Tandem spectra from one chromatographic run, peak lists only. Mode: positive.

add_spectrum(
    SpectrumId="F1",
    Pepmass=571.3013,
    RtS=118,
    ms2=[(102.0558,3.23),(120.0801,4.04),(133.0607,6.09),(170.1172,3.10),(185.0572,3.89),(187.1072,42.85),(188.1101,5.96),(197.1279,10.31),(199.1080,4.00),(213.0880,12.59),(215.1393,41.24),(216.1427,7.76),(217.1325,7.21),(226.1177,4.32),(227.1030,4.63),(230.1133,100.00),(231.1149,11.77),(240.0990,5.19),(243.1327,19.52),(244.1314,6.28),(245.1299,5.53),(258.1080,4.22),(268.0916,24.48),(286.1019,13.71),(329.1817,8.78),(331.1626,5.38),(339.1672,4.50),(341.1763,3.26),(367.1603,6.76),(428.2137,7.29)]
)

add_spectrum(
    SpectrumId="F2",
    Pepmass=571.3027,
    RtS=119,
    ms2=[(86.0977,4.01),(120.0804,3.60),(129.1010,5.74),(133.0597,4.19),(185.0563,6.70),(187.1077,37.99),(188.1115,5.02),(197.1289,8.20),(199.1068,4.27),(213.0872,14.14),(215.1385,45.90),(216.1429,4.29),(217.1332,9.96),(225.1229,4.73),(226.1186,4.44),(227.1054,5.27),(230.1130,100.00),(231.1151,10.10),(240.0979,5.24),(243.1326,21.66),(244.1316,4.25),(245.1274,5.00),(258.1081,6.31),(268.0908,24.44),(269.0916,3.74),(286.1014,11.05),(329.1805,6.33),(331.1585,6.57),(339.1632,3.72),(367.1595,4.79),(428.2108,6.62)]
)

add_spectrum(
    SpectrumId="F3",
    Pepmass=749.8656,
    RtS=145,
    ms2=[(102.0549,4.00),(129.1038,3.21),(169.1330,3.75),(215.1391,100.00),(216.1415,10.57),(217.1149,3.56),(229.1173,4.55),(242.1481,4.88),(244.1270,4.12),(332.1462,10.93),(338.1349,4.92),(409.2084,3.01),(455.2135,8.05),(456.2174,3.80),(472.2346,5.56),(614.3115,3.09),(713.3805,7.73),(714.3726,3.16)]
)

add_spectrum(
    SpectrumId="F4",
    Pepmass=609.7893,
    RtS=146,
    ms2=[(110.0717,4.34),(129.1026,4.03),(143.1187,3.00),(147.1135,5.19),(156.0758,3.28),(167.0820,4.19),(169.1338,6.68),(181.0970,4.47),(185.0905,3.94),(195.0778,4.85),(196.0600,9.11),(213.0875,6.11),(215.1392,100.00),(216.1415,10.77),(217.1333,10.13),(218.1346,3.69),(226.1556,6.04),(227.1122,3.76),(229.1178,4.13),(244.1274,4.00),(244.1657,24.83),(245.1289,4.36),(245.1687,5.35),(259.0730,4.71),(277.0849,11.05),(292.1299,3.60),(310.1394,3.26),(338.1343,4.00),(455.2137,3.32),(488.2847,9.94)]
)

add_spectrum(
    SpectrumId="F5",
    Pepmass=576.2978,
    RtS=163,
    ms2=[(98.0609,6.95),(101.0712,10.52),(110.0715,33.50),(120.0809,25.88),(126.0557,8.34),(155.0923,19.15),(183.1485,20.45),(195.1127,10.77),(198.1236,8.37),(207.1245,7.32),(211.1429,10.40),(215.1390,6.74),(216.0981,7.50),(217.0809,11.36),(217.1202,96.58),(218.1266,7.64),(226.1191,20.36),(234.1085,8.79),(235.1189,36.40),(244.1290,8.34),(245.1280,29.10),(249.0984,12.78),(259.1344,13.51),(266.1240,48.83),(314.1704,100.00),(315.1652,14.67),(331.1608,39.58),(332.1618,6.44),(363.1761,41.58),(391.1728,6.57),(419.7172,8.73),(428.2129,49.10),(429.2148,14.76),(500.2357,14.73),(545.3152,6.56),(573.3145,11.92)]
)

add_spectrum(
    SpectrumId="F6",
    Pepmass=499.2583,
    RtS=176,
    ms2=[(86.0971,7.35),(110.0712,36.43),(111.0735,5.49),(120.0807,5.36),(129.1023,13.81),(155.0922,15.87),(156.0775,7.39),(181.0974,14.92),(183.1493,9.53),(191.0813,24.34),(195.1127,8.00),(199.1077,10.96),(208.1069,4.98),(209.0919,11.88),(211.1446,8.77),(215.1398,11.05),(217.1186,100.00),(218.1218,12.73),(240.1358,5.33),(266.1254,19.18),(272.1364,5.37),(296.1588,8.92),(300.1447,4.96),(302.1603,5.77),(314.1705,53.91),(315.1738,9.86),(318.1542,14.77),(328.6777,9.41),(346.1507,58.50),(347.1546,10.48),(363.1782,51.32),(364.1807,9.78),(446.2134,28.42),(447.2175,7.28),(474.2092,100.00),(475.2124,24.79)]
)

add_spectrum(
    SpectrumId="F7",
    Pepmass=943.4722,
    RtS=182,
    ms2=[(155.0839,5.61),(186.1237,12.66),(214.1183,7.65),(226.1185,6.23),(229.1541,8.28),(230.1144,14.75),(244.1276,5.37),(256.1299,6.04),(284.1247,66.55),(285.1266,9.36),(286.1760,6.45),(311.1722,4.89),(369.2118,22.91),(397.2078,68.07),(398.2119,14.07),(468.2820,7.10),(472.2409,16.63),(496.2760,35.84),(497.2349,11.52),(497.2761,10.03),(593.2925,4.75),(610.3196,25.42),(611.3223,8.92),(625.3199,21.20),(626.3214,7.15),(642.3422,4.82),(643.3324,16.30),(709.3841,18.32),(710.3882,7.83),(712.3510,5.65),(730.3616,100.00),(731.3644,37.96),(732.3654,10.15),(838.4279,11.16),(839.4296,8.34),(943.4738,73.83)]
)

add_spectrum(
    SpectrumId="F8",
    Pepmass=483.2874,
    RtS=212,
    ms2=[(86.0976,7.35),(98.0600,6.31),(101.0700,4.68),(126.0562,7.81),(126.0912,5.97),(155.0840,4.67),(167.0815,4.87),(167.1174,5.83),(169.1350,5.04),(171.1121,3.70),(181.0977,3.70),(183.1492,33.52),(184.1530,5.27),(195.1126,11.84),(199.1064,5.02),(211.1438,34.08),(212.1028,5.69),(212.1474,5.39),(215.1395,100.00),(216.1424,12.54),(229.1537,3.18),(230.1134,7.17),(294.1806,9.51),(308.1971,20.56),(309.1989,5.40),(312.1916,8.57),(313.1490,4.31),(316.1852,4.17),(365.2210,4.85),(391.2325,12.71),(408.2565,3.22),(409.2444,12.43),(421.2827,4.20),(422.2389,3.12),(426.2690,6.03),(440.2519,4.76)]
)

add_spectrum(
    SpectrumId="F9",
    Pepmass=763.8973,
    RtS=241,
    ms2=[(136.0751,3.45),(147.0769,17.99),(155.0807,3.36),(183.1493,9.64),(211.1443,4.55),(215.1381,3.40),(217.1333,7.60),(227.1029,7.44),(229.1541,8.03),(230.1120,7.01),(235.1437,5.55),(244.1291,100.00),(245.1301,16.19),(246.1318,3.20),(252.1342,4.24),(263.1385,7.37),(326.2055,9.24),(337.2217,10.52),(357.2137,3.87),(360.1915,4.04),(365.2168,13.07),(366.2182,3.27),(399.2016,3.43),(413.2028,3.69),(538.3539,5.13),(577.2999,3.91),(609.3395,6.66),(656.3229,10.20),(657.3258,3.87)]
)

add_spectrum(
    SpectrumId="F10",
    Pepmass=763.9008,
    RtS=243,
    ms2=[(130.0505,3.62),(136.0758,4.83),(147.0773,23.18),(155.0819,4.62),(169.1357,3.15),(183.1499,11.83),(211.1462,4.52),(213.0905,3.19),(217.1335,8.25),(227.1019,10.38),(229.1551,13.29),(230.1139,9.72),(235.1459,4.83),(244.1300,100.00),(245.1307,21.17),(246.1321,3.26),(252.1339,6.30),(263.1394,7.44),(264.1422,3.12),(282.1061,4.88),(325.1866,3.36),(326.2083,8.73),(337.2250,11.21),(338.2292,4.71),(360.1923,4.52),(365.2188,13.43),(366.2230,3.92),(385.2063,3.94),(395.1930,4.74),(399.1993,4.02),(413.2026,3.26),(538.3571,3.55),(609.3379,6.29),(610.3478,3.47),(656.3258,12.21),(657.3317,3.52)]
)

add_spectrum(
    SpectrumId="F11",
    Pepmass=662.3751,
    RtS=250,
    ms2=[(120.0818,6.62),(148.0614,4.29),(169.1342,5.01),(171.1150,3.70),(181.0981,4.55),(197.1293,7.23),(199.1086,7.98),(209.0940,6.07),(217.1345,5.80),(242.1506,4.25),(245.1152,100.00),(246.1184,11.37),(296.1988,7.67),(297.1909,4.39),(298.1776,18.24),(299.1792,3.52),(342.1824,10.46),(343.1849,3.12),(345.7149,3.37),(355.1631,6.88),(369.2498,4.41),(395.2653,3.12),(397.2460,20.15),(398.2493,4.62),(427.2726,5.33),(455.2679,11.58),(468.3205,3.83),(472.2938,6.02),(478.3050,3.03),(496.3151,18.53),(497.3187,6.09),(583.3260,16.81),(584.3300,6.87),(593.3675,3.98)]
)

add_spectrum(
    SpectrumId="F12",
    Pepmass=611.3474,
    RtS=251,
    ms2=[(86.0969,3.42),(120.0810,14.01),(148.0604,4.79),(167.1172,3.48),(169.1338,19.36),(181.0958,4.94),(195.1129,6.02),(197.1289,31.23),(198.1322,4.32),(209.0914,5.99),(217.1338,7.97),(227.1024,3.76),(242.1498,3.12),(245.1141,100.00),(246.1162,13.15),(295.1882,3.44),(296.1963,27.81),(297.1990,4.83),(342.1811,17.52),(343.1841,4.10),(355.1600,6.54),(358.2105,4.28),(367.2697,4.44),(393.2482,3.67),(395.2630,12.92),(396.2659,3.21),(427.2701,6.11),(455.2635,12.93),(456.2690,3.90),(472.2910,5.61),(486.2693,3.98),(492.3170,8.33),(555.3288,3.40),(583.3207,15.89),(584.3254,5.31)]
)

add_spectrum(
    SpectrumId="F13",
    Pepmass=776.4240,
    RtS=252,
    ms2=[(120.0803,7.19),(147.0768,9.73),(169.1323,15.66),(181.0964,8.62),(183.1487,19.71),(197.1290,13.98),(211.1430,14.21),(213.0869,7.99),(215.1385,24.51),(217.1329,11.81),(226.1173,10.50),(229.1555,31.10),(230.1130,21.66),(244.1274,25.56),(245.1146,100.00),(246.1173,15.66),(284.1299,9.22),(296.1949,12.89),(326.2074,17.49),(331.1610,8.98),(337.2234,9.10),(342.1804,8.53),(344.1815,8.28),(365.2169,12.93),(397.2469,8.96),(428.2121,7.70),(430.2301,7.42),(455.2631,14.38),(472.2822,10.70),(530.2946,16.83),(531.2953,8.36),(583.3185,21.74),(584.3249,8.04),(626.3455,7.53),(725.4179,7.31),(774.4175,9.95)]
)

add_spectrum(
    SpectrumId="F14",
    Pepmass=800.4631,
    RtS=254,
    ms2=[(110.0714,19.98),(155.0835,15.41),(183.1487,35.47),(199.1115,8.95),(211.1445,56.93),(212.1458,7.87),(213.1217,8.06),(229.1533,25.90),(230.1143,18.43),(244.1284,22.62),(245.1238,12.38),(288.1898,8.53),(302.1487,14.88),(324.2269,15.50),(326.2062,33.52),(334.1859,18.57),(360.1880,10.73),(362.1812,100.00),(363.1816,13.66),(370.2153,8.92),(399.2042,8.82),(439.2885,13.10),(447.2719,28.71),(475.2657,78.27),(476.2659,19.32),(484.2846,14.55),(498.3262,27.61),(499.3347,11.42),(512.2850,13.00),(597.3735,12.21),(625.3636,17.31),(626.3657,8.98),(657.4030,8.36),(685.3964,37.52),(686.4045,16.98),(800.4664,77.00)]
)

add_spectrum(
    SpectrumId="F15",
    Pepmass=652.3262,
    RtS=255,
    ms2=[(110.0713,57.71),(116.0709,31.32),(120.0814,81.30),(129.0996,30.22),(136.0753,28.08),(155.0908,56.05),(183.1490,73.78),(195.1118,53.86),(211.1423,52.93),(212.1385,41.80),(215.1387,34.30),(217.0787,28.83),(217.1319,37.06),(226.1193,74.22),(227.1042,27.05),(229.1543,86.28),(230.1143,31.59),(235.1197,53.76),(244.1289,48.00),(245.1245,60.50),(266.1238,65.82),(278.1499,39.94),(280.1643,35.50),(296.1562,33.84),(314.1370,26.68),(315.1502,33.08),(331.1598,67.82),(337.2192,37.16),(363.1766,50.15),(391.1714,25.85),(405.7217,30.59),(419.7188,37.52),(428.2101,100.00),(429.2170,27.25),(542.2601,38.18),(628.2898,45.87)]
)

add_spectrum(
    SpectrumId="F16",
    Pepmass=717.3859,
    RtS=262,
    ms2=[(120.0809,8.10),(169.1336,37.96),(197.1282,10.33),(209.0919,4.89),(217.1338,5.89),(227.1032,4.21),(229.1541,5.23),(244.1289,4.75),(245.1137,100.00),(246.1178,15.30),(268.2013,6.05),(292.1283,12.45),(296.1964,6.70),(310.1393,25.71),(311.1411,5.55),(342.1806,19.86),(355.1606,5.41),(358.2113,5.12),(381.2122,30.96),(382.2160,4.95),(409.2074,55.27),(410.2090,11.25),(427.2684,10.20),(455.2640,22.97),(456.2667,6.03),(472.2907,7.82),(480.2797,10.96),(481.2860,5.19),(486.2673,4.97),(508.2750,41.09),(509.2776,12.50),(555.3264,7.50),(583.3229,38.31),(584.3253,17.82),(607.3425,9.72),(682.3864,5.73)]
)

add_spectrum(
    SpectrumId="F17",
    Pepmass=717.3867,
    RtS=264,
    ms2=[(86.0968,5.44),(120.0804,12.35),(148.0598,5.37),(169.1333,45.61),(170.1374,6.01),(197.1278,12.30),(209.0916,6.12),(217.1329,10.66),(229.1550,6.55),(244.1283,5.53),(245.1135,100.00),(246.1167,12.35),(266.1122,6.13),(268.2008,7.03),(292.1272,8.53),(296.1934,8.27),(310.1383,27.59),(311.1436,6.33),(342.1808,19.20),(381.2115,32.71),(382.2150,8.12),(409.2075,56.25),(410.2083,9.64),(427.2684,10.34),(455.2631,21.34),(456.2670,6.77),(472.2904,9.58),(480.2789,11.48),(486.2709,5.55),(508.2737,29.66),(509.2774,8.34),(555.3287,5.94),(583.3225,42.82),(584.3257,17.48),(607.3417,9.46),(682.3887,7.46)]
)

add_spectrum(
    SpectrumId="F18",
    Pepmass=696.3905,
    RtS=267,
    ms2=[(101.0704,4.46),(120.0807,13.20),(126.0557,5.02),(148.0610,6.36),(169.1335,5.48),(181.0976,4.50),(183.1109,5.95),(183.1490,4.60),(195.1139,12.13),(197.1280,7.19),(200.1395,43.48),(201.1270,5.42),(217.1324,11.99),(228.1348,11.87),(229.1530,8.71),(245.1140,100.00),(246.1166,11.55),(296.1955,5.38),(308.1954,7.43),(331.1625,4.57),(342.1820,18.79),(355.1615,4.78),(358.2107,4.75),(409.2413,6.27),(427.2695,11.31),(428.2135,8.38),(455.2636,15.82),(456.2673,5.78),(472.2897,9.74),(486.2694,5.19),(537.3043,6.64),(583.3217,27.61),(584.3253,10.77),(620.3383,7.06),(638.3479,15.62),(682.3909,4.64)]
)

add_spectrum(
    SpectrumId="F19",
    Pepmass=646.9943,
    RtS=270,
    ms2=[(104.0522,27.32),(110.0716,37.79),(120.0810,70.21),(126.0556,19.35),(155.0900,31.59),(181.0972,22.02),(183.1485,22.92),(195.1135,28.49),(198.1253,27.59),(207.1240,18.65),(212.1383,23.19),(216.0975,21.37),(217.0802,30.74),(217.1329,20.00),(226.1194,40.14),(229.1558,34.47),(235.1189,56.84),(244.1298,50.98),(266.1233,50.20),(278.1495,35.38),(296.1578,32.18),(309.1822,21.70),(314.1327,27.64),(315.1533,19.89),(323.1709,34.69),(331.1595,56.35),(363.1743,52.98),(377.2195,28.12),(395.2278,20.31),(419.7195,35.33),(428.2125,100.00),(429.2159,35.55),(558.2863,19.56),(608.3199,21.01),(616.8243,30.88),(628.2921,20.42)]
)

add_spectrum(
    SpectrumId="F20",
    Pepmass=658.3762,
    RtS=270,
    ms2=[(84.0467,10.37),(86.0981,10.75),(110.0715,9.63),(120.0811,31.57),(126.0554,9.67),(169.1336,13.73),(183.1514,17.21),(188.0680,13.57),(195.1137,15.86),(197.1302,10.64),(209.0900,13.46),(211.1438,16.09),(217.1325,19.35),(223.1488,8.94),(227.1039,11.22),(229.1519,16.37),(242.1536,9.20),(244.1281,36.47),(245.1146,100.00),(246.1166,24.95),(308.1968,8.74),(326.2084,10.95),(337.2253,9.28),(341.1801,26.95),(342.1814,35.47),(355.1627,12.19),(358.2125,9.63),(427.2710,18.80),(455.2615,20.15),(456.2642,8.90),(472.2921,15.16),(474.2798,10.68),(555.3273,11.02),(583.3234,34.28),(584.3229,14.70),(638.3539,13.46)]
)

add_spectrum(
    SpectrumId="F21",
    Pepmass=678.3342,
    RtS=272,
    ms2=[(116.0704,10.11),(120.0824,3.27),(129.1038,3.09),(183.1492,65.09),(184.1525,6.12),(211.1441,51.22),(212.1460,6.81),(229.1537,13.66),(240.0507,9.36),(244.1292,5.42),(258.0613,14.53),(259.0571,4.22),(325.1396,100.00),(326.1434,16.52),(326.2057,27.34),(327.1402,3.21),(327.2108,4.75),(353.1353,64.60),(354.1361,12.48),(450.1867,12.63),(563.2688,4.15),(678.3342,3.01)]
)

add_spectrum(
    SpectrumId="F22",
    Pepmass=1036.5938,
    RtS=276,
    ms2=[(183.1494,3.54),(199.1070,7.02),(215.1369,3.37),(227.1023,24.39),(228.1053,3.56),(229.1174,9.05),(229.1530,4.71),(230.1145,3.13),(245.1134,5.08),(247.1276,4.75),(326.1688,3.96),(342.1799,6.87),(344.1809,100.00),(345.1838,18.84),(355.1559,4.20),(391.2340,3.45),(427.2731,3.64),(428.2104,4.65),(454.2253,6.24),(455.2636,9.32),(472.2380,6.16),(486.2647,3.11),(530.2934,3.49),(531.2825,4.44),(537.3005,3.25),(583.3220,23.16),(584.3218,8.37),(638.3441,4.14),(682.3887,5.03),(751.4373,4.01),(809.4017,3.93),(926.4982,22.51),(927.4946,14.81),(928.4978,6.02),(1026.5594,3.34),(1032.6006,4.45)]
)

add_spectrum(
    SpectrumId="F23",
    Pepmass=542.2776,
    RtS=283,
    ms2=[(110.0731,20.68),(116.0713,33.50),(120.0587,18.91),(120.0799,35.35),(127.0860,13.16),(129.1020,47.09),(136.0748,100.00),(137.0827,14.26),(138.1302,27.86),(155.0806,48.19),(183.1495,65.67),(187.1065,29.03),(188.1108,15.87),(188.1417,13.59),(195.0779,16.20),(213.0868,50.54),(217.1338,29.71),(218.1336,26.07),(229.1522,65.82),(233.1342,16.46),(245.0970,13.00),(245.1307,35.18),(252.1338,18.31),(261.1323,23.12),(266.1302,29.54),(284.1587,27.69),(285.1652,16.46),(312.1541,27.17),(337.2208,58.30),(365.2171,36.55),(367.1603,14.34),(378.1680,15.03),(399.2106,14.60),(447.2241,35.79),(475.2186,23.72),(512.2882,14.34)]
)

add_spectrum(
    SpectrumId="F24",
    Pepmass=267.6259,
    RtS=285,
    ms2=[(79.0406,4.15),(93.0480,13.05),(95.0589,13.96),(103.0538,8.63),(109.0543,4.48),(110.0722,52.78),(111.0746,5.07),(112.0891,3.78),(116.0719,4.86),(120.0849,7.34),(130.1550,5.29),(133.0968,5.34),(139.0462,4.58),(140.0485,34.30),(140.1642,4.05),(141.0555,5.72),(162.1035,3.88),(167.0597,100.00),(168.0647,13.00),(176.1197,4.58),(180.0762,5.50),(181.1046,3.83),(184.0617,4.48),(185.0704,80.76),(186.0745,9.28),(194.0696,4.48),(195.0556,8.95),(207.8009,3.83),(209.1064,4.26),(210.1129,4.15),(212.0831,13.27),(213.0753,5.88),(214.0700,8.31),(227.1194,4.05),(251.1502,6.58),(262.1292,6.20)]
)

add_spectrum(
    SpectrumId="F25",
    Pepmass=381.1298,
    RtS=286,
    ms2=[(85.0404,4.02),(91.0699,4.48),(99.0113,4.79),(110.0715,9.88),(114.0569,3.97),(115.0867,3.67),(116.0696,5.29),(120.0778,10.79),(121.1000,3.56),(125.0953,4.32),(127.0847,4.07),(129.1019,3.67),(142.0874,4.02),(147.1095,5.09),(148.1053,3.71),(156.0792,3.56),(181.0779,5.09),(185.1021,5.24),(199.0693,3.87),(202.0560,4.28),(212.1502,4.22),(235.1094,5.80),(242.1303,3.87),(244.0114,3.61),(255.1714,3.67),(266.1271,4.07),(275.0909,4.02),(280.1511,4.99),(281.1465,4.28),(295.1158,5.75),(296.1006,3.97),(308.1303,3.67),(337.9282,3.82),(355.8938,4.53),(364.1610,3.71),(381.1293,100.00)]
)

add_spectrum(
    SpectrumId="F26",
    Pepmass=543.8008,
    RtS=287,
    ms2=[(110.0693,14.23),(116.0702,100.00),(120.0556,15.69),(130.0493,12.01),(147.0753,20.04),(157.1330,15.97),(183.1518,26.61),(209.1270,15.59),(211.1459,13.17),(213.0916,34.74),(214.1141,11.71),(217.1322,18.30),(227.1172,14.33),(229.1529,63.43),(230.1107,11.61),(230.1578,14.14),(233.1392,40.94),(234.1449,12.01),(245.1281,12.98),(252.0769,19.46),(252.1338,12.78),(255.1120,17.33),(261.1343,23.91),(266.1464,11.71),(268.1072,16.36),(278.0922,16.75),(312.1544,24.78),(353.2324,28.47),(354.2328,22.46),(358.1835,26.81),(365.1501,18.87),(375.1398,15.59),(386.1805,12.01),(392.1650,12.10),(420.1643,12.78),(505.2576,17.04)]
)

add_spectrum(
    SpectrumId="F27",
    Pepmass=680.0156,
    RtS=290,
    ms2=[(101.0717,30.88),(110.0709,65.43),(116.0721,35.99),(120.0801,46.83),(129.1015,53.56),(155.0938,33.74),(167.1168,39.87),(169.1324,32.30),(181.0947,34.57),(183.1479,54.20),(186.1269,32.93),(205.1189,43.97),(211.1450,55.62),(212.1398,42.94),(215.1360,30.88),(226.1184,61.77),(227.1005,33.54),(229.1548,52.98),(230.1147,29.44),(235.1173,59.08),(245.1306,32.52),(249.0948,55.62),(266.1236,49.29),(315.1602,39.87),(323.1718,60.35),(363.1754,36.21),(367.2276,34.96),(405.7145,29.86),(412.2167,32.30),(419.7187,36.60),(420.2191,30.27),(527.2827,100.00),(528.2830,28.83),(616.8311,56.64),(617.8251,33.74),(628.2911,43.55)]
)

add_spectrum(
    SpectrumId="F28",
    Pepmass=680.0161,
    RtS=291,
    ms2=[(110.0706,45.12),(115.0852,50.15),(120.0808,92.72),(126.0538,36.08),(129.0997,49.63),(155.0918,56.15),(183.1477,35.33),(187.1027,40.84),(205.1213,53.37),(212.1407,55.91),(226.1182,79.69),(229.1525,83.69),(230.1156,64.16),(235.1168,51.61),(244.1270,42.85),(266.1245,37.35),(278.1500,54.39),(295.1766,40.11),(296.1585,53.61),(315.1443,38.35),(323.1702,100.00),(324.1786,34.33),(363.1710,45.61),(367.2349,35.60),(391.1787,33.33),(395.2284,53.37),(405.7269,42.36),(419.7198,63.13),(430.2311,51.12),(468.2389,40.11),(526.2671,43.85),(527.2809,70.65),(558.2865,51.86),(573.2991,35.33),(616.8290,33.33),(628.2906,58.89)]
)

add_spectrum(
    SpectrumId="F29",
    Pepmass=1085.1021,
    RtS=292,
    ms2=[(199.1051,18.71),(211.1427,10.23),(227.1033,24.77),(229.1158,24.39),(230.1117,12.95),(245.1254,14.47),(337.2243,20.61),(341.1772,13.40),(342.1792,13.11),(344.1791,100.00),(345.1867,24.48),(365.2162,28.64),(408.2506,10.99),(409.2396,22.35),(455.2651,15.08),(472.2404,10.46),(496.3068,10.23),(527.2607,10.15),(537.2958,13.49),(561.2681,10.76),(583.3209,43.63),(584.3241,20.15),(610.3597,16.37),(638.3487,22.50),(639.3460,12.81),(839.4170,13.40),(848.4496,12.12),(926.4924,42.11),(927.4977,22.35),(928.5004,12.35),(985.4618,10.99),(1032.6077,30.30),(1033.6094,21.06),(1057.5587,11.36),(1067.5270,9.70),(1083.5446,71.19)]
)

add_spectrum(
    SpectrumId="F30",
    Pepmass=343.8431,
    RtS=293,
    ms2=[(84.0821,19.07),(95.0602,14.03),(95.0796,16.91),(96.0804,15.11),(103.0934,15.83),(108.0534,15.47),(109.1037,14.56),(110.0708,100.00),(111.0733,13.67),(120.0772,22.49),(122.0723,17.09),(129.1023,35.96),(130.0690,23.74),(147.1138,20.86),(182.1181,14.39),(185.0797,22.49),(185.1232,15.28),(187.0951,22.84),(201.1163,19.96),(203.0919,44.43),(203.1153,25.37),(211.1419,17.09),(230.1026,32.20),(231.0907,20.51),(232.1133,16.19),(235.1237,15.47),(240.1254,17.09),(248.1525,14.21),(272.1738,15.11),(285.1458,16.72),(288.1548,21.95),(298.1621,16.19),(300.1838,36.16),(305.6720,14.21),(336.1864,14.75),(341.1783,13.85)]
)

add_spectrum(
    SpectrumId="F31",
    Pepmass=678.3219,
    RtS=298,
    ms2=[(86.0985,5.79),(110.0719,12.02),(116.0712,16.91),(120.0824,9.09),(155.0944,4.85),(183.1481,45.19),(187.1005,6.20),(205.1156,12.51),(211.1433,36.18),(212.1477,9.28),(215.1422,5.71),(226.1172,11.27),(229.1558,9.05),(235.1179,5.18),(240.0414,8.38),(258.0499,6.76),(266.1242,8.11),(278.1606,5.63),(280.1416,6.35),(295.1767,6.91),(296.1614,5.11),(315.1546,5.26),(323.1702,9.58),(325.1291,100.00),(326.1284,18.07),(326.2076,19.31),(327.2097,8.64),(353.1228,53.03),(354.1277,9.66),(363.1802,10.18),(395.2289,9.01),(419.7207,9.24),(428.2050,5.52),(450.1719,8.04),(527.2801,14.54),(558.2919,6.09)]
)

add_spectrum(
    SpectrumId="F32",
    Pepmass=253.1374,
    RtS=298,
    ms2=[(84.0458,36.99),(86.0958,36.99),(91.0566,43.36),(94.0291,80.91),(109.0771,35.25),(110.0737,40.45),(110.0930,36.99),(112.0413,63.57),(113.1058,42.77),(115.0761,34.69),(120.0831,35.25),(121.0409,65.33),(121.0781,49.71),(122.0182,56.64),(123.0987,34.11),(136.0484,45.65),(140.0338,69.38),(141.0221,36.99),(149.0625,34.11),(167.0504,36.99),(167.0916,38.72),(168.0616,35.25),(175.0518,37.57),(180.0672,100.00),(186.0320,38.72),(191.1250,42.77),(194.0670,34.69),(196.0575,39.89),(198.0287,43.92),(207.1142,67.04),(213.0409,94.78),(239.0442,34.69),(242.9693,42.19),(248.1430,36.43),(251.2116,36.43),(253.1371,39.89)]
)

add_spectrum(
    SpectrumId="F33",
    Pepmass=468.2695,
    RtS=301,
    ms2=[(91.0557,16.28),(93.0438,13.76),(101.1050,13.76),(110.0721,40.70),(120.0794,21.12),(122.0951,16.66),(129.1025,22.86),(133.0992,19.76),(136.0754,20.94),(139.0856,14.15),(144.0526,17.83),(149.1330,25.00),(165.1164,13.95),(175.1172,15.11),(181.1341,23.45),(184.2102,13.95),(201.1150,19.57),(214.1294,14.73),(217.1310,16.28),(228.0935,14.15),(235.2074,17.64),(240.1488,13.76),(241.1554,14.73),(244.1140,13.76),(258.1554,14.34),(267.1076,17.64),(278.2445,25.00),(308.6819,16.28),(309.2397,100.00),(310.2469,19.96),(324.1271,18.41),(328.1093,15.70),(344.1540,14.15),(362.1952,17.64),(373.1720,15.31),(413.1195,15.11)]
)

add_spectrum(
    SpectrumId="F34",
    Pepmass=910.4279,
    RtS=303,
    ms2=[(102.0546,4.38),(113.1079,5.60),(118.1585,4.59),(148.9630,5.19),(152.0600,4.38),(169.0965,4.86),(185.1069,5.06),(212.1416,5.26),(227.1068,5.12),(229.1469,8.83),(230.1111,9.58),(243.1739,6.61),(245.1210,5.53),(284.1431,4.52),(285.1223,5.73),(295.1848,4.79),(326.2117,15.71),(344.1793,5.87),(372.1546,6.20),(383.2243,7.08),(412.2271,4.59),(446.2450,4.99),(547.1960,4.99),(550.3344,4.59),(561.2319,4.45),(654.1393,4.45),(656.7906,5.26),(660.3512,4.86),(686.3983,4.86),(700.3049,7.48),(741.9192,5.53),(797.3401,13.09),(798.3647,6.00),(874.6852,4.52),(886.4172,8.03),(910.4304,100.00)]
)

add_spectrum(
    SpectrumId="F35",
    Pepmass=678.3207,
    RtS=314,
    ms2=[(110.0719,9.44),(116.0688,15.66),(120.0804,11.05),(129.1023,6.83),(167.0806,6.61),(183.1488,100.00),(184.1522,5.89),(197.1269,6.49),(211.1432,59.08),(212.1467,10.33),(226.1154,7.22),(229.1552,24.32),(230.1541,8.94),(240.0382,23.44),(241.0460,5.55),(257.0694,7.55),(258.0520,26.81),(260.0527,5.89),(284.1230,7.78),(324.1807,5.94),(325.1301,81.30),(326.1311,12.94),(326.2078,29.42),(353.1237,56.93),(354.1241,12.10),(363.1737,6.49),(395.2313,6.77),(410.1898,5.94),(420.2155,9.88),(430.2307,7.66),(437.1340,7.33),(450.1734,11.99),(500.2359,6.77),(527.2823,17.32),(608.3362,7.05),(628.3010,5.72)]
)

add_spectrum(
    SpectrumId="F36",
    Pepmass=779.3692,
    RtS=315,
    ms2=[(110.0717,3.64),(115.0851,3.98),(118.0892,3.61),(185.0682,4.10),(203.1369,3.06),(211.1432,5.32),(213.0684,3.76),(226.1169,11.62),(229.1575,5.63),(230.1140,3.64),(280.1440,61.43),(281.1479,15.81),(283.0351,3.36),(308.1382,100.00),(309.1409,21.98),(310.1436,4.59),(355.1577,5.63),(356.1587,3.12),(357.1776,3.79),(358.1681,4.71),(455.2123,3.27),(456.2120,4.62),(472.2365,20.21),(473.2442,6.36),(779.3807,5.75)]
)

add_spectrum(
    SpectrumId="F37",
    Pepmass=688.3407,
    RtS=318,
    ms2=[(84.0480,13.24),(114.0910,16.04),(120.0792,19.01),(126.0516,18.07),(130.0455,16.52),(167.0839,11.84),(173.1163,12.15),(183.1503,30.22),(185.1217,16.04),(209.0925,15.58),(211.1421,33.64),(215.1413,17.91),(225.1252,16.52),(226.1643,19.47),(228.1414,13.09),(229.1557,35.67),(230.1181,11.84),(233.1011,14.64),(244.1307,14.79),(245.1114,12.46),(250.1324,14.79),(260.1009,11.99),(267.1136,14.49),(268.0741,13.87),(326.2062,17.91),(335.1520,100.00),(336.1570,14.79),(358.1726,13.39),(363.1452,32.08),(408.0488,12.15),(460.2130,16.66),(468.2413,16.82),(540.0052,19.47),(572.2192,14.49),(574.2398,12.46),(602.0217,20.72)]
)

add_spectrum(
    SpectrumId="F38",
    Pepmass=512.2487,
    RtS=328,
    ms2=[(84.0825,3.04),(110.0705,4.49),(116.0709,3.04),(130.1074,5.08),(149.0600,4.12),(185.0689,7.83),(186.0709,4.08),(195.0540,4.01),(212.0797,17.75),(212.1386,3.31),(213.0645,7.68),(233.1374,3.01),(262.1324,4.08),(266.1276,3.08),(280.1439,100.00),(281.1470,36.33),(282.1491,5.35),(283.1236,4.34),(285.1289,3.49),(308.1382,26.10),(309.1387,6.94),(315.1319,3.71),(337.1749,3.49),(377.2068,3.16),(407.1937,3.71),(438.1651,3.01)]
)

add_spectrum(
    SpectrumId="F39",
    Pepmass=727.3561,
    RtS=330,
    ms2=[(101.0670,7.01),(106.0918,7.01),(107.0336,7.20),(116.0734,13.56),(120.0782,7.95),(129.1026,10.66),(141.1047,7.20),(157.1345,7.67),(169.1291,7.95),(183.1477,70.70),(187.1448,11.22),(191.1620,7.01),(211.1443,62.79),(214.0886,9.92),(227.1028,7.01),(229.1534,13.28),(229.1874,7.29),(240.0963,10.10),(245.1286,7.01),(285.1237,7.11),(290.0673,7.29),(298.1770,8.70),(307.0801,9.92),(326.2047,31.35),(327.2129,9.64),(339.2134,8.98),(356.1938,8.04),(374.1587,100.00),(375.1628,29.93),(402.1550,45.36),(403.1497,7.86),(486.2067,7.11),(499.2085,18.24),(567.4008,8.61),(612.2990,7.39),(655.2834,9.54)]
)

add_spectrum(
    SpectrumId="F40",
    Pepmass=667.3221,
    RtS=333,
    ms2=[(167.0615,4.85),(185.0703,3.98),(213.0641,3.90),(264.1127,100.00),(265.1182,15.21),(292.1070,95.75),(293.1098,22.42),(294.1113,4.01),(622.0294,6.52)]
)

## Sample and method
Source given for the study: environmental samples
Mass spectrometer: maXis
Preparation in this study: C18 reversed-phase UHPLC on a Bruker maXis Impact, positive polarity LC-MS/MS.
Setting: cave
Material: bacterial isolate
Project: Cave Bacteria Metabolic Profiling
MassIVE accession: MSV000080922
